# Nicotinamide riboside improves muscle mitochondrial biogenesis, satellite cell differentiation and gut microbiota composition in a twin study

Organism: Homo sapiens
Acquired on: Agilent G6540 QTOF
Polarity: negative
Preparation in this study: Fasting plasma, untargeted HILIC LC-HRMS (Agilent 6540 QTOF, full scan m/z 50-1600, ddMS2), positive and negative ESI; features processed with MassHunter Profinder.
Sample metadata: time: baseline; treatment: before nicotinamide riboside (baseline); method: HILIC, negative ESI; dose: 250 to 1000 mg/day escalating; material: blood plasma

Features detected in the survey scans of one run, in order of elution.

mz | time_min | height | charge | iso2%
710.995 | 8.95 | 8.4e2 | - | -
564.995 | 8.95 | 8.3e2 | - | -
326.991 | 8.96 | 1.0e3 | - | -
358.997 | 8.97 | 1.1e3 | - | -
392.991 | 8.97 | 9.7e2 | - | -
423.000 | 8.97 | 8.6e2 | - | -
676.992 | 8.97 | 8.4e2 | - | -
721.003 | 8.97 | 8.2e2 | - | -
292.988 | 8.98 | 1.0e3 | - | -
324.989 | 8.99 | 1.0e3 | - | -
226.994 | 8.99 | 8.6e2 | - | -
354.990 | 8.99 | 8.5e2 | - | -
592.999 | 9.00 | 8.9e2 | - | -
432.996 | 9.01 | 8.5e2 | - | -
549.001 | 9.03 | 9.7e2 | - | -
324.995 | 9.04 | 1.0e3 | - | -
396.991 | 9.04 | 8.8e2 | - | -
490.996 | 9.07 | 9.4e2 | - | -
645.006 | 9.07 | 8.6e2 | - | -
540.998 | 9.08 | 9.0e2 | - | -
701.008 | 9.08 | 8.4e2 | - | -
679.005 | 9.09 | 8.5e2 | - | -
487.003 | 9.09 | 8.5e2 | - | -
466.996 | 9.10 | 8.6e2 | - | -
300.995 | 9.10 | 8.4e2 | - | -
388.996 | 9.12 | 9.9e2 | - | -
378.997 | 9.12 | 9.9e2 | - | -
590.999 | 9.12 | 8.2e2 | - | -
654.998 | 9.14 | 9.1e2 | - | -
492.994 | 9.14 | 9.0e2 | - | -
332.998 | 9.15 | 9.1e2 | - | -
453.001 | 9.16 | 1.0e3 | - | -
554.999 | 9.16 | 8.8e2 | - | -
455.000 | 9.16 | 8.8e2 | - | -
668.999 | 9.16 | 8.4e2 | - | -
244.988 | 9.18 | 1.0e3 | - | -
469.001 | 9.18 | 8.4e2 | - | -
300.993 | 9.20 | 8.8e2 | - | -
456.991 | 9.21 | 9.6e2 | - | -
92.007 | 9.21 | 8.5e2 | - | -
450.993 | 9.21 | 8.5e2 | - | -
530.996 | 9.22 | 9.6e2 | - | -
412.997 | 9.22 | 8.3e2 | - | -
505.001 | 9.23 | 1.1e3 | - | -
546.998 | 9.23 | 8.4e2 | - | -
192.989 | 9.24 | 8.6e2 | - | -
578.994 | 9.24 | 8.4e2 | - | -
424.990 | 9.25 | 8.9e2 | - | -
338.997 | 9.26 | 9.6e2 | - | -
316.990 | 9.26 | 9.0e2 | - | -
408.993 | 9.27 | 1.1e3 | - | -
472.998 | 9.27 | 9.2e2 | - | -
836.997 | 9.28 | 8.8e2 | - | -
478.997 | 9.30 | 9.9e2 | - | -
334.994 | 9.30 | 9.8e2 | - | -
533.000 | 9.30 | 9.0e2 | - | -
506.991 | 9.30 | 8.3e2 | - | -
341.000 | 9.31 | 1.0e3 | - | -
398.995 | 9.33 | 8.6e2 | - | -
356.994 | 9.34 | 1.2e3 | - | -
566.996 | 9.34 | 9.1e2 | - | -
465.000 | 9.34 | 8.7e2 | - | -
358.995 | 9.35 | 9.8e2 | - | -
226.991 | 9.35 | 9.1e2 | - | -
537.003 | 9.35 | 8.8e2 | - | -
488.997 | 9.36 | 8.6e2 | - | -
318.990 | 9.36 | 8.2e2 | - | -
374.991 | 9.37 | 1.1e3 | - | -
314.991 | 9.38 | 1.1e3 | - | -
556.996 | 9.38 | 8.2e2 | - | -
552.997 | 9.40 | 1.1e3 | - | -
309.001 | 9.41 | 9.5e2 | - | -
256.990 | 9.41 | 8.7e2 | - | -
432.994 | 9.41 | 8.7e2 | - | -
418.997 | 9.41 | 8.6e2 | - | -
496.994 | 9.41 | 8.3e2 | - | -
384.995 | 9.42 | 9.4e2 | - | -
294.986 | 9.43 | 1.1e3 | - | -
582.995 | 9.43 | 8.9e2 | - | -
423.000 | 9.43 | 8.8e2 | - | -
683.000 | 9.43 | 8.6e2 | - | -
518.997 | 9.43 | 8.5e2 | - | -
448.998 | 9.44 | 9.4e2 | - | -
338.991 | 9.45 | 8.3e2 | - | -
306.997 | 9.46 | 1.1e3 | - | -
318.987 | 9.46 | 1.1e3 | - | -
523.000 | 9.46 | 8.3e2 | - | -
440.995 | 9.47 | 1.1e3 | - | -
589.003 | 9.47 | 9.6e2 | - | -
368.992 | 9.47 | 9.2e2 | - | -
394.996 | 9.48 | 9.7e2 | - | -
502.995 | 9.50 | 1.1e3 | - | -
348.992 | 9.50 | 8.6e2 | - | -
324.992 | 9.52 | 1.2e3 | - | -
358.996 | 9.52 | 1.0e3 | - | -
256.987 | 9.54 | 9.3e2 | - | -
326.991 | 9.55 | 1.3e3 | - | -
408.996 | 9.55 | 9.2e2 | - | -
416.997 | 9.55 | 8.4e2 | - | -
119.036 | 9.56 | 9.9e2 | - | -
394.992 | 9.56 | 8.7e2 | - | -
423.002 | 9.56 | 8.2e2 | - | -
226.994 | 9.57 | 1.0e3 | - | -
344.987 | 9.57 | 8.9e2 | - | -
340.996 | 9.57 | 8.3e2 | - | -
376.990 | 9.60 | 1.1e3 | - | -
472.990 | 9.60 | 1.0e3 | - | -
390.998 | 9.60 | 9.2e2 | - | -
498.994 | 9.62 | 9.5e2 | - | -
574.996 | 9.62 | 8.3e2 | - | -
568.996 | 9.62 | 8.3e2 | - | -
503.001 | 9.63 | 8.2e2 | - | -
332.998 | 9.64 | 1.2e3 | - | -
186.104 | 9.65 | 1.0e3 | - | -
450.995 | 9.65 | 9.3e2 | - | -
619.005 | 9.65 | 8.3e2 | - | -
296.994 | 9.67 | 8.9e2 | - | -
424.992 | 9.68 | 8.3e2 | - | -
180.988 | 9.69 | 8.5e2 | - | -
665.001 | 9.70 | 8.4e2 | - | -
547.003 | 9.70 | 8.3e2 | - | -
434.994 | 9.72 | 9.9e2 | - | -
356.989 | 9.72 | 9.0e2 | - | -
318.991 | 9.72 | 8.7e2 | - | -
490.996 | 9.73 | 9.2e2 | - | -
300.993 | 9.73 | 8.5e2 | - | -
406.994 | 9.76 | 8.3e2 | - | -
268.985 | 9.77 | 1.0e3 | - | -
522.997 | 9.78 | 8.4e2 | - | -
518.998 | 9.79 | 9.0e2 | - | -
499.001 | 9.79 | 8.7e2 | - | -
226.995 | 9.80 | 8.7e2 | - | -
538.995 | 9.81 | 8.7e2 | - | -
384.993 | 9.82 | 1.0e3 | - | -
541.001 | 9.82 | 8.8e2 | - | -
454.997 | 9.82 | 8.8e2 | - | -
356.995 | 9.83 | 1.1e3 | - | -
637.000 | 9.84 | 8.9e2 | - | -
521.001 | 9.85 | 8.2e2 | - | -
390.996 | 9.86 | 1.1e3 | - | -
560.999 | 9.86 | 1.1e3 | - | -
324.992 | 9.87 | 1.1e3 | - | -
294.985 | 9.87 | 9.1e2 | - | -
402.998 | 9.88 | 9.4e2 | - | -
344.990 | 9.88 | 8.7e2 | - | -
406.995 | 9.88 | 8.6e2 | - | -
318.989 | 9.88 | 8.4e2 | - | -
616.999 | 9.92 | 8.4e2 | - | -
340.994 | 9.94 | 8.9e2 | - | -
374.991 | 9.96 | 1.1e3 | - | -
244.991 | 9.96 | 9.9e2 | - | -
594.993 | 9.96 | 8.8e2 | - | -
534.999 | 9.96 | 8.7e2 | - | -
614.998 | 9.96 | 8.3e2 | - | -
392.990 | 9.97 | 9.5e2 | - | -
438.997 | 9.97 | 9.0e2 | - | -
306.998 | 9.97 | 8.5e2 | - | -
350.993 | 9.98 | 1.1e3 | - | -
437.005 | 9.99 | 9.5e2 | - | -
396.992 | 9.99 | 8.8e2 | - | -
501.000 | 9.99 | 8.8e2 | - | -
226.993 | 9.99 | 8.6e2 | - | -
440.999 | 10.00 | 1.0e3 | - | -
376.988 | 10.00 | 8.5e2 | - | -
318.983 | 10.02 | 1.0e3 | - | -
113.989 | 10.02 | 8.3e2 | - | -
308.997 | 10.03 | 1.1e3 | - | -
458.990 | 10.03 | 9.3e2 | - | -
230.988 | 10.03 | 8.5e2 | - | -
423.001 | 10.04 | 9.3e2 | - | -
408.994 | 10.05 | 9.5e2 | - | -
719.000 | 10.05 | 8.5e2 | - | -
418.997 | 10.06 | 9.5e2 | - | -
566.998 | 10.07 | 9.1e2 | - | -
436.996 | 10.09 | 8.4e2 | - | -
464.993 | 10.10 | 1.1e3 | - | -
384.997 | 10.10 | 9.1e2 | - | -
340.999 | 10.10 | 8.5e2 | - | -
228.991 | 10.11 | 9.2e2 | - | -
498.994 | 10.11 | 8.7e2 | - | -
472.995 | 10.11 | 8.4e2 | - | -
434.999 | 10.12 | 8.6e2 | - | -
528.999 | 10.13 | 8.5e2 | - | -
450.993 | 10.14 | 1.0e3 | - | -
306.997 | 10.14 | 9.4e2 | - | -
388.992 | 10.14 | 8.5e2 | - | -
344.986 | 10.14 | 8.4e2 | - | -
356.994 | 10.15 | 1.0e3 | - | -
320.998 | 10.15 | 9.5e2 | - | -
480.993 | 10.15 | 8.9e2 | - | -
470.992 | 10.17 | 8.5e2 | - | -
368.992 | 10.19 | 9.4e2 | - | -
487.002 | 10.20 | 9.6e2 | - | -
418.992 | 10.20 | 8.4e2 | - | -
497.001 | 10.20 | 8.2e2 | - | -
452.994 | 10.21 | 9.2e2 | - | -
490.996 | 10.24 | 8.8e2 | - | -
663.002 | 10.25 | 8.5e2 | - | -
418.994 | 10.25 | 8.4e2 | - | -
344.984 | 10.26 | 9.5e2 | - | -
358.994 | 10.27 | 1.0e3 | - | -
280.986 | 10.27 | 9.2e2 | - | -
468.995 | 10.27 | 9.0e2 | - | -
500.995 | 10.29 | 8.5e2 | - | -
467.004 | 10.31 | 9.2e2 | - | -
520.992 | 10.31 | 9.1e2 | - | -
518.999 | 10.31 | 8.7e2 | - | -
619.000 | 10.31 | 8.5e2 | - | -
465.003 | 10.33 | 8.2e2 | - | -
348.996 | 10.34 | 8.8e2 | - | -
292.990 | 10.34 | 8.5e2 | - | -
450.993 | 10.34 | 8.2e2 | - | -
308.996 | 10.35 | 1.1e3 | - | -
502.997 | 10.35 | 1.1e3 | - | -
180.988 | 10.35 | 9.5e2 | - | -
474.996 | 10.35 | 8.9e2 | - | -
452.997 | 10.35 | 8.2e2 | - | -
564.992 | 10.38 | 9.8e2 | - | -
673.001 | 10.38 | 9.5e2 | - | -
581.000 | 10.38 | 8.8e2 | - | -
400.993 | 10.38 | 8.2e2 | - | -
294.986 | 10.39 | 1.2e3 | - | -
334.994 | 10.39 | 8.5e2 | - | -
454.997 | 10.40 | 9.9e2 | - | -
154.974 | 10.40 | 8.6e2 | - | -
522.994 | 10.41 | 8.1e2 | - | -
376.989 | 10.42 | 9.5e2 | - | -
627.001 | 10.42 | 8.2e2 | - | -
391.000 | 10.43 | 1.2e3 | - | -
314.990 | 10.43 | 1.1e3 | - | -
470.992 | 10.43 | 8.7e2 | - | -
468.996 | 10.44 | 9.5e2 | - | -
432.998 | 10.46 | 9.1e2 | - | -
338.997 | 10.46 | 8.2e2 | - | -
340.997 | 10.47 | 1.1e3 | - | -
350.996 | 10.47 | 8.2e2 | - | -
486.996 | 10.48 | 8.3e2 | - | -
472.994 | 10.48 | 8.3e2 | - | -
408.994 | 10.49 | 1.0e3 | - | -
119.036 | 10.49 | 9.7e2 | - | -
456.993 | 10.49 | 8.4e2 | - | -
675.004 | 10.50 | 9.1e2 | - | -
322.990 | 10.50 | 9.0e2 | - | -
402.995 | 10.50 | 8.7e2 | - | -
520.998 | 10.51 | 8.9e2 | - | -
470.999 | 10.51 | 8.6e2 | - | -
300.992 | 10.52 | 9.1e2 | - | -
546.997 | 10.54 | 9.0e2 | - | -
228.992 | 10.55 | 8.9e2 | - | -
356.998 | 10.56 | 1.2e3 | - | -
230.986 | 10.56 | 9.8e2 | - | -
586.998 | 10.56 | 8.8e2 | - | -
382.994 | 10.57 | 9.6e2 | - | -
550.998 | 10.57 | 9.2e2 | - | -
180.989 | 10.57 | 8.9e2 | - | -
421.001 | 10.57 | 8.2e2 | - | -
582.995 | 10.59 | 9.8e2 | - | -
513.000 | 10.59 | 8.2e2 | - | -
350.991 | 10.60 | 9.3e2 | - | -
358.992 | 10.60 | 9.2e2 | - | -
516.997 | 10.60 | 8.4e2 | - | -
645.006 | 10.60 | 8.4e2 | - | -
615.000 | 10.61 | 9.1e2 | - | -
180.974 | 10.62 | 1.2e3 | - | -
392.990 | 10.62 | 9.4e2 | - | -
452.996 | 10.62 | 8.9e2 | - | -
579.000 | 10.62 | 8.8e2 | - | -
318.986 | 10.63 | 1.1e3 | - | -
482.995 | 10.63 | 9.2e2 | - | -
268.989 | 10.63 | 8.7e2 | - | -
410.994 | 10.63 | 8.6e2 | - | -
102.976 | 10.64 | 1.2e3 | - | -
368.991 | 10.64 | 9.7e2 | - | -
549.003 | 10.64 | 8.8e2 | - | -
256.988 | 10.64 | 8.7e2 | - | -
352.989 | 10.65 | 9.6e2 | - | -
584.991 | 10.66 | 8.2e2 | - | -
564.993 | 10.67 | 9.2e2 | - | -
356.993 | 10.68 | 1.0e3 | - | -
554.999 | 10.73 | 8.5e2 | - | -
332.996 | 10.75 | 8.5e2 | - | -
318.991 | 10.75 | 8.5e2 | - | -
382.995 | 10.77 | 8.2e2 | - | -
428.997 | 10.78 | 9.8e2 | - | -
294.984 | 10.79 | 1.3e3 | - | -
557.001 | 10.79 | 8.4e2 | - | -
585.006 | 10.79 | 8.4e2 | - | -
669.003 | 10.79 | 8.2e2 | - | -
356.997 | 10.80 | 1.2e3 | - | -
400.990 | 10.80 | 1.1e3 | - | -
268.986 | 10.81 | 1.2e3 | - | -
640.994 | 10.81 | 9.6e2 | - | -
505.002 | 10.81 | 8.7e2 | - | -
532.994 | 10.82 | 8.9e2 | - | -
450.999 | 10.83 | 9.1e2 | - | -
274.994 | 10.83 | 8.9e2 | - | -
392.994 | 10.83 | 8.5e2 | - | -
594.997 | 10.84 | 9.4e2 | - | -
517.001 | 10.84 | 9.2e2 | - | -
589.003 | 10.84 | 9.2e2 | - | -
378.987 | 10.85 | 9.5e2 | - | -
322.995 | 10.85 | 8.9e2 | - | -
466.998 | 10.85 | 8.5e2 | - | -
470.996 | 10.85 | 8.4e2 | - | -
292.988 | 10.85 | 8.2e2 | - | -
768.999 | 10.86 | 1.1e3 | - | -
625.005 | 10.86 | 9.3e2 | - | -
581.002 | 10.86 | 8.6e2 | - | -
609.000 | 10.87 | 1.1e3 | - | -
614.997 | 10.87 | 1.1e3 | - | -
544.995 | 10.87 | 1.0e3 | - | -
494.991 | 10.87 | 9.0e2 | - | -
390.994 | 10.87 | 8.8e2 | - | -
406.995 | 10.88 | 1.2e3 | - | -
474.993 | 10.88 | 1.1e3 | - | -
354.994 | 10.88 | 9.8e2 | - | -
498.994 | 10.88 | 9.5e2 | - | -
514.998 | 10.88 | 9.3e2 | - | -
404.998 | 10.88 | 9.0e2 | - | -
302.990 | 10.89 | 8.8e2 | - | -
773.010 | 10.89 | 8.7e2 | - | -
488.997 | 10.90 | 9.5e2 | - | -
294.988 | 10.91 | 1.2e3 | - | -
533.002 | 10.91 | 1.1e3 | - | -
512.995 | 10.91 | 1.0e3 | - | -
446.991 | 10.91 | 9.6e2 | - | -
378.997 | 10.91 | 9.3e2 | - | -
259.002 | 10.92 | 1.1e3 | - | -
412.989 | 10.92 | 9.0e2 | - | -
446.999 | 10.93 | 1.2e3 | - | -
823.005 | 10.93 | 1.1e3 | - | -
478.997 | 10.93 | 1.1e3 | - | -
426.991 | 10.93 | 1.0e3 | - | -
562.994 | 10.93 | 9.8e2 | - | -
558.997 | 10.93 | 9.2e2 | - | -
747.006 | 10.93 | 9.1e2 | - | -
448.993 | 10.93 | 8.9e2 | - | -
362.991 | 10.93 | 8.9e2 | - | -
727.001 | 10.93 | 8.6e2 | - | -
616.998 | 10.94 | 1.1e3 | - | -
688.999 | 10.94 | 1.0e3 | - | -
496.999 | 10.94 | 9.5e2 | - | -
534.995 | 10.94 | 9.1e2 | - | -
847.003 | 10.94 | 8.4e2 | - | -
659.009 | 10.94 | 8.3e2 | - | -
667.007 | 10.94 | 8.2e2 | - | -
782.992 | 10.94 | 8.2e2 | - | -
424.990 | 10.95 | 1.1e3 | - | -
526.991 | 10.95 | 1.1e3 | - | -
510.999 | 10.95 | 9.9e2 | - | -
398.993 | 10.95 | 9.5e2 | - | -
368.994 | 10.95 | 9.4e2 | - | -
857.006 | 10.95 | 9.1e2 | - | -
284.999 | 10.95 | 9.1e2 | - | -
556.996 | 10.95 | 8.4e2 | - | -
621.002 | 10.96 | 1.2e3 | - | -
262.992 | 10.96 | 1.1e3 | - | -
438.995 | 10.96 | 1.1e3 | - | -
414.999 | 10.96 | 1.0e3 | - | -
619.004 | 10.96 | 1.0e3 | - | -
682.994 | 10.96 | 9.8e2 | - | -
278.991 | 10.96 | 9.7e2 | - | -
370.994 | 10.96 | 9.2e2 | - | -
286.991 | 10.96 | 8.7e2 | - | -
420.996 | 10.96 | 8.7e2 | - | -
258.997 | 10.96 | 8.2e2 | - | -
404.993 | 10.97 | 1.1e3 | - | -
807.007 | 10.97 | 1.0e3 | - | -
814.999 | 10.97 | 1.0e3 | - | -
360.992 | 10.97 | 9.7e2 | - | -
808.996 | 10.97 | 8.7e2 | - | -
887.007 | 10.97 | 8.4e2 | - | -
733.000 | 10.97 | 8.1e2 | - | -
452.998 | 10.98 | 1.1e3 | - | -
564.997 | 10.98 | 1.0e3 | - | -
569.006 | 10.98 | 1.0e3 | - | -
661.002 | 10.98 | 9.8e2 | - | -
735.000 | 10.98 | 8.9e2 | - | -
1107.015 | 10.98 | 8.8e2 | - | -
825.005 | 10.98 | 8.3e2 | - | -
746.995 | 10.98 | 8.3e2 | - | -
418.994 | 10.99 | 1.3e3 | - | -
392.991 | 10.99 | 1.3e3 | - | -
574.999 | 10.99 | 1.2e3 | - | -
514.995 | 10.99 | 1.2e3 | - | -
536.997 | 10.99 | 1.1e3 | - | -
620.998 | 10.99 | 1.1e3 | - | -
729.003 | 10.99 | 1.1e3 | - | -
560.993 | 10.99 | 9.4e2 | - | -
905.009 | 10.99 | 8.9e2 | - | -
544.994 | 11.00 | 1.3e3 | - | -
382.997 | 11.00 | 1.1e3 | - | -
306.998 | 11.00 | 1.1e3 | - | -
580.995 | 11.00 | 1.0e3 | - | -
242.988 | 11.00 | 1.0e3 | - | -
873.008 | 11.00 | 9.5e2 | - | -
643.001 | 11.00 | 9.3e2 | - | -
921.002 | 11.00 | 9.1e2 | - | -
771.004 | 11.00 | 8.5e2 | - | -
236.981 | 11.01 | 1.1e3 | - | -
